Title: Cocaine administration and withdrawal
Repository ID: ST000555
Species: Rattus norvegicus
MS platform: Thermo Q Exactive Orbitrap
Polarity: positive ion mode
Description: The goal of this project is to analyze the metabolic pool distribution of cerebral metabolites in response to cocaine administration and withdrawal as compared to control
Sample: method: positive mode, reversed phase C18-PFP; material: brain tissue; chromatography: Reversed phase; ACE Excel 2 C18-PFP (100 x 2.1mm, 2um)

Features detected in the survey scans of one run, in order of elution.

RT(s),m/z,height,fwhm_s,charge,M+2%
74,747.5,2.0e5,3,1,9
75,819.9,3.7e5,3,1,11
75,829.2,2.0e5,3,-,-
75,738.8,2.8e5,3,1,-
75,828.5,2.0e5,3,-,-
75,909.9,1.5e5,3,1,11
76,202.2,2.9e5,2,1,-
76,153.1,8.5e5,2,1,-
76,124.2,6.1e5,2,-,-
76,259.1,2.5e5,2,-,-
76,900.9,2.4e5,3,1,-
77,312.1,4.3e5,3,1,7
77,107.2,3.3e5,2,1,-
77,982.7,1.4e5,3,-,-
77,391.1,1.3e5,2,1,-
77,139.0,3.4e5,3,1,-
77,330.7,2.1e5,2,-,-
77,221.1,1.6e5,2,-,-
77,225.1,4.3e6,2,1,2
77,130.1,5.9e5,2,-,-
77,241.2,3.3e5,9,1,-
77,162.0,2.6e5,2,-,-
77,223.1,2.5e5,2,-,-
77,353.7,1.8e5,2,1,-
77,332.0,1.6e5,4,1,3
78,348.1,2.0e5,2,1,-
78,147.0,1.7e5,2,-,-
78,288.8,1.6e5,2,1,-
79,233.2,3.1e5,2,1,7
79,374.1,1.6e5,2,-,-
79,186.1,6.0e6,2,1,1
79,429.8,9.0e5,2,1,4
80,488.7,5.8e5,2,1,5
80,673.5,3.5e5,2,1,-
80,190.1,2.5e5,2,-,-
80,375.0,2.2e5,2,-,-
80,245.1,1.2e6,3,1,2
80,182.2,7.0e5,2,1,5
80,145.2,1.6e5,17,-,-
81,326.2,1.6e5,2,1,9
82,196.1,7.0e5,2,1,10
82,174.2,1.4e5,2,-,-
82,119.1,8.3e5,3,1,2
82,136.1,3.9e5,3,1,-
82,150.9,2.6e5,2,-,-
83,238.1,9.0e5,2,1,-
83,181.1,2.2e5,2,-,-
84,386.0,2.3e5,2,1,10
84,364.8,1.5e5,2,1,-
84,260.2,2.3e5,2,1,-
84,164.1,2.1e5,2,1,-
85,152.1,2.4e5,2,-,-
85,175.1,1.5e5,2,-,-
85,135.1,2.5e5,2,-,-
86,312.7,1.7e5,2,-,-
86,268.2,1.9e5,2,1,-
86,468.4,1.7e5,2,-,-
86,262.2,4.6e5,2,-,-
86,86.2,1.8e5,2,-,-
87,132.1,4.0e7,2,1,1
87,262.9,1.8e6,2,1,-
87,538.0,3.9e5,2,1,5
87,252.1,3.2e5,2,1,-
87,276.1,2.1e5,2,1,-
88,284.0,1.2e6,2,1,2
89,269.0,2.2e6,2,1,2
89,551.8,4.9e5,1,1,6
89,551.1,1.4e5,1,-,-
89,536.8,1.4e6,2,1,-
90,135.1,2.2e7,2,1,1
90,402.8,1.3e6,2,1,3
90,399.7,1.1e6,2,1,24
90,399.1,3.0e5,2,-,-
90,265.8,9.7e5,2,1,-
90,132.2,3.2e7,3,1,-
90,262.9,1.0e6,2,1,16
90,262.2,3.2e5,2,-,-
90,86.2,1.5e5,3,-,-
93,159.1,3.8e5,2,1,-
94,126.1,2.8e5,2,-,-
95,212.0,1.8e5,2,-,-
95,194.1,1.4e5,3,-,-
95,294.1,4.7e6,3,1,2
95,489.9,1.4e5,2,1,5
95,180.2,5.3e5,2,-,-
96,288.1,2.8e5,2,1,-
97,371.1,6.7e5,2,1,5
97,285.0,2.3e5,2,1,6
97,96.1,1.5e5,5,-,-
98,183.1,2.1e5,2,1,-
100,198.1,2.8e5,2,-,-
100,285.0,1.9e5,2,1,-
100,179.2,1.5e5,2,-,-
102,133.2,1.8e5,2,-,-
103,209.1,1.1e7,2,1,1
103,416.8,3.0e5,2,1,5
103,298.0,1.9e5,2,1,-
107,290.1,1.8e5,2,1,-
109,239.1,1.4e5,2,1,12
110,174.2,1.8e7,2,1,1
110,347.0,4.4e5,2,1,4
110,360.1,2.6e5,2,1,-
110,172.3,1.3e5,2,-,-
111,338.9,3.3e5,2,1,6
111,247.2,2.2e5,2,1,-
111,151.2,1.9e5,2,-,-
111,166.1,3.5e7,2,1,1
111,330.9,1.6e6,2,1,2
111,120.3,1.8e5,2,1,-
112,330.2,1.9e5,2,-,-
112,362.7,2.6e5,2,1,-
112,198.1,3.4e6,2,1,2
114,328.1,2.3e6,3,1,-
114,360.2,2.4e5,2,-,-
114,455.5,1.3e5,2,1,-
117,520.0,4.6e5,2,1,7
117,269.1,3.6e5,2,1,7
117,196.0,3.5e5,2,-,-
118,96.1,2.2e5,13,-,-
118,133.1,1.5e5,2,1,-
120,220.1,3.7e6,2,1,2
120,451.6,1.3e5,3,-,-
120,384.2,7.8e5,2,1,-
120,438.8,2.1e5,2,1,-
121,473.4,3.4e5,2,-,-
121,630.7,2.4e5,3,1,-
122,358.0,1.3e6,2,1,4
122,714.8,4.0e5,2,1,9
122,374.2,1.5e5,2,-,-
122,374.9,8.8e5,2,1,3
122,386.2,1.8e5,2,1,-
122,316.3,1.5e5,2,1,-
123,342.0,1.7e5,2,1,11
123,189.2,1.9e5,2,1,-
124,418.1,1.4e5,3,1,-
124,438.8,1.4e5,2,-,-
126,375.7,3.8e5,3,1,-
126,555.3,1.6e5,2,-,-
126,416.9,1.4e5,2,-,-
126,509.8,1.4e5,3,1,-
126,469.4,1.6e6,2,-,-
126,625.5,1.1e6,2,-,-
127,357.9,2.6e5,2,1,-
127,162.1,2.1e5,2,-,-
127,519.9,1.7e5,2,1,-
127,625.0,1.4e5,2,-,-
128,316.1,1.8e5,2,1,-
130,588.2,1.7e5,2,1,10
130,367.1,7.1e5,2,1,4
130,210.1,1.2e7,2,1,2
130,419.0,4.8e5,1,1,4
131,209.4,2.1e6,2,-,-
131,404.9,2.0e5,2,1,-
131,196.1,5.4e5,2,1,-
131,414.0,4.9e5,2,1,6
131,413.3,2.3e5,2,-,-
131,399.9,3.4e5,2,1,-
132,205.1,3.0e7,2,1,1
132,408.9,1.9e6,2,1,4
132,188.2,1.8e5,2,1,-
132,471.9,4.5e5,2,1,6
132,707.1,2.3e5,2,1,6
132,354.2,1.7e5,2,1,-
132,223.1,1.3e5,2,-,-
133,256.0,3.2e5,2,1,-
134,431.3,1.7e5,2,-,-
135,431.1,1.7e5,3,-,-
135,465.0,8.3e5,2,-,-
135,696.6,2.8e5,2,1,-
135,494.9,2.2e5,2,-,-
136,316.2,1.4e5,2,1,-
137,459.6,1.9e5,3,-,-
139,507.8,3.2e5,2,1,-
140,130.2,3.3e6,2,1,-
140,507.2,2.6e5,2,-,-
140,225.9,1.7e5,2,-,-
140,593.1,4.2e5,2,-,-
140,445.1,1.9e5,2,1,-
141,592.7,1.4e5,2,-,-
142,397.9,1.8e5,2,-,-
142,146.2,2.1e5,2,-,-
145,95.7,1.6e5,6,-,-
145,617.1,1.7e5,3,1,-
145,616.6,1.7e5,2,-,-
146,114.2,4.0e5,2,1,-
146,813.2,1.3e5,2,-,-
146,300.1,3.7e5,2,1,-
147,596.2,3.7e5,2,1,-
147,477.2,1.4e5,2,1,-
148,440.3,3.9e5,2,-,-
148,227.2,3.8e5,18,1,-
149,435.9,3.3e5,2,-,-
149,653.1,1.5e5,2,1,-
149,703.6,5.7e5,2,1,-
149,469.7,1.2e6,2,-,-
149,704.1,3.0e5,4,-,-
150,197.1,6.2e5,2,-,-
150,198.1,2.1e5,2,-,-
151,416.1,1.4e6,3,1,6
151,96.0,2.6e5,13,-,-
